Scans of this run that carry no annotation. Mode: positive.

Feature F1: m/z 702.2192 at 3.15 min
144.101 27
265.079 27
275.096 24
279.134 17
310.121 17
337.137 26
420.175 80
421.178 20
501.226 16
511.184 31
583.235 27
585.240 14
586.285 18
630.299 100
631.307 38
666.277 86
667.281 21
668.272 29
669.271 15
686.342 58
687.342 39
688.347 42

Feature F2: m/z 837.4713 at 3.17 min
122.060 4
196.093 4
204.104 12
205.104 5
211.146 5
227.175 25
228.017 4
269.161 4
286.144 14
301.102 5
326.126 5
326.243 4
340.261 47
341.263 10
355.188 4
414.184 4
428.176 15
429.177 7
430.175 6
498.262 100
499.261 25
500.270 6

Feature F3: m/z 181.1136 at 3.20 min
97.969 100
98.982 33
100.933 44
101.002 96
105.068 30
107.085 87
119.087 30
122.077 30
134.064 34
135.115 65
136.083 36
137.060 34
139.078 39
141.002 52
141.958 30
142.075 44
149.074 34
153.127 41
163.110 75
164.979 40
177.983 33
178.076 47

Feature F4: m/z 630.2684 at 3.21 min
116.071 21
140.110 33
152.072 25
168.105 44
204.016 27
228.007 33
293.178 23
321.140 27
334.177 31
348.131 22
352.184 25
422.184 25
485.270 34
486.304 21
493.778 41
494.288 39
552.738 21
608.279 25
621.779 61
622.272 100
622.774 52
628.328 26

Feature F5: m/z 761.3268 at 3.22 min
145.044 40
196.137 45
197.137 60
277.082 34
301.007 50
316.098 35
359.089 37
359.162 43
367.184 41
377.168 100
395.184 36
395.217 36
410.206 45
439.156 42
471.176 40
593.227 42
675.299 58
707.328 49
707.369 44
725.338 35
743.356 71
745.360 43

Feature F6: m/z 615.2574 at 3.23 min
166.118 35
189.081 36
208.147 34
223.104 34
226.128 36
249.082 88
290.136 40
321.147 46
338.024 34
372.177 57
436.202 44
480.263 36
501.175 42
531.221 57
548.267 35
553.256 43
559.249 33
571.269 56
572.261 45
597.281 100
598.256 45
613.336 63

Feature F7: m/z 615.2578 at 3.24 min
119.088 43
224.093 39
227.147 39
232.129 42
240.045 42
246.173 38
249.101 41
253.062 43
273.143 39
487.203 48
500.237 39
503.294 39
514.752 42
553.240 44
597.276 84
598.262 75
598.275 100
599.273 41
607.802 40
611.340 47
613.272 87
613.383 83

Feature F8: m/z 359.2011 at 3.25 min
80.073 59
103.056 59
125.011 92
127.035 72
135.085 62
153.058 60
167.064 52
167.084 55
190.032 57
192.087 52
193.051 70
207.147 59
214.124 55
219.138 52
258.127 54
265.024 55
304.017 49
320.153 56
324.069 49
328.222 55
357.204 100
357.337 56

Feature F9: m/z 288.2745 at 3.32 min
105.074 59
135.085 61
136.975 57
146.112 55
149.127 48
161.124 52
171.116 55
173.133 62
177.158 51
179.111 54
195.036 53
195.136 49
208.147 51
217.114 50
222.994 65
223.172 50
230.954 67
232.180 50
268.304 48
273.217 90
283.125 49
286.312 100

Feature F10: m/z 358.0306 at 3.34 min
100.999 28
105.070 25
109.101 35
117.070 46
125.016 38
134.976 48
136.972 36
139.030 33
141.049 51
162.990 40
163.009 65
166.077 29
177.000 32
177.022 31
179.018 28
237.008 27
322.079 27
325.221 28
348.718 27
356.016 43
356.052 100
356.250 28

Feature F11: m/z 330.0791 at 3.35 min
105.069 26
115.012 8
119.086 11
121.100 7
127.015 6
131.082 9
133.100 7
143.042 14
143.084 8
145.098 8
155.076 6
157.058 7
193.018 8
195.072 8
207.052 8
221.064 10
273.096 13
275.097 11
290.125 12
292.117 7
311.072 6
328.099 100

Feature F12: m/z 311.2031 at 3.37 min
128.071 36
149.135 34
159.120 41
161.097 45
172.099 37
183.075 36
195.105 58
201.111 36
201.161 29
219.177 36
225.106 34
232.105 31
233.152 35
235.129 30
246.080 30
268.137 42
273.179 36
291.202 47
293.209 31
297.176 36
309.167 34
309.201 100

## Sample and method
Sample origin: Cyanobacteria
Mass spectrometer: maXis
Preparation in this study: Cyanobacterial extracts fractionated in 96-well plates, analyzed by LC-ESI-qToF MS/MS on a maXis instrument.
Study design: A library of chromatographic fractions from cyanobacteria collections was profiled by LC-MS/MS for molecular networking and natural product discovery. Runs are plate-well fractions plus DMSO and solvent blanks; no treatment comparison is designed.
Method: LC-ESI-qToF MS/MS, maXis
Data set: Cyanobacteria
